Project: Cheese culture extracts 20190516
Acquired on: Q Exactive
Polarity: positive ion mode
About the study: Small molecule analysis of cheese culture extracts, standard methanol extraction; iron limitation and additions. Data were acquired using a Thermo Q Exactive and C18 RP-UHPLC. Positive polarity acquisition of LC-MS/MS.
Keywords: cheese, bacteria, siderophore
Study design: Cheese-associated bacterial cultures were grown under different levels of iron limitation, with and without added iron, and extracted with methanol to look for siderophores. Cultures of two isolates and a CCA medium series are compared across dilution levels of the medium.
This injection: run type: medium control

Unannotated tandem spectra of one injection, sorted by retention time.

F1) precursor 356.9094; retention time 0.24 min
90.9768[1000] / 220.9349[640] / 288.9222[242]

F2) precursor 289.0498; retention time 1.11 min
84.9599[74] / 90.9769[80] / 154.9929[64] / 174.0231[87] / 217.0655[95] / 261.0551[1000] / 261.0808[115] / 279.0668[407]

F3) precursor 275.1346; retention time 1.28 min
62.9821[77] / 85.1015[59] / 226.8941[217] / 252.8728[147] / 275.1343[1000]

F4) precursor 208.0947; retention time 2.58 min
84.9600[457] / 102.9712[105] / 120.9818[57] / 125.9868[99] / 143.9976[236] / 149.0603[180] / 197.8659[58] / 203.9397[106] / 206.2010[72] / 208.0948[1000]

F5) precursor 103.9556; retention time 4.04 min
58.0657[245] / 62.9295[1000] / 84.9599[116]

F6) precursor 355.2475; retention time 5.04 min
75.0279[39] / 80.9482[221] / 82.9453[124] / 95.0163[59] / 337.2223[70] / 355.2464[1000]

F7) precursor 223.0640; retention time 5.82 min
52.9068[299] / 58.0657[519] / 84.9602[340] / 110.1291[293] / 119.0493[921] / 159.9688[316] / 163.0389[414] / 171.9162[357] / 178.1231[898] / 223.0641[1000]

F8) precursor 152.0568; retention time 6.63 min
81.0704[99] / 93.0703[79] / 95.0861[139] / 96.1134[69] / 107.9603[138] / 109.1015[150] / 111.0807[153] / 124.0764[152] / 128.0196[181] / 152.0573[1000]

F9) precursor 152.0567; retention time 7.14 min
93.0700[83] / 95.0855[86] / 107.0859[88] / 107.9601[107] / 109.1015[73] / 110.0718[72] / 111.0810[127] / 124.0761[85] / 128.0195[107] / 152.0572[1000]

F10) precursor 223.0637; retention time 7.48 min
58.0657[549] / 113.9635[360] / 119.0494[1000] / 119.0861[257] / 121.1019[328] / 149.0961[252] / 163.0744[300] / 178.1232[684] / 223.0631[406]

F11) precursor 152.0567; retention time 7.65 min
95.0857[104] / 107.0858[103] / 107.9602[72] / 109.0648[71] / 109.1012[79] / 111.0805[118] / 123.0804[91] / 124.0762[105] / 128.0197[109] / 152.0571[1000]

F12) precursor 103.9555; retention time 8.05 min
58.0657[365] / 62.9295[1000]

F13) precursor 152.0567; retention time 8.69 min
81.0703[65] / 93.0700[70] / 95.0490[60] / 95.0856[77] / 109.0650[51] / 110.0711[63] / 111.0804[135] / 123.0806[57] / 124.0757[50] / 152.0570[1000]

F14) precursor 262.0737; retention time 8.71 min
57.0704[67] / 71.0859[70] / 82.9453[61] / 112.0931[49] / 149.0238[117] / 171.0146[54] / 234.0791[65] / 239.0941[67] / 241.9106[47] / 262.0741[1000]
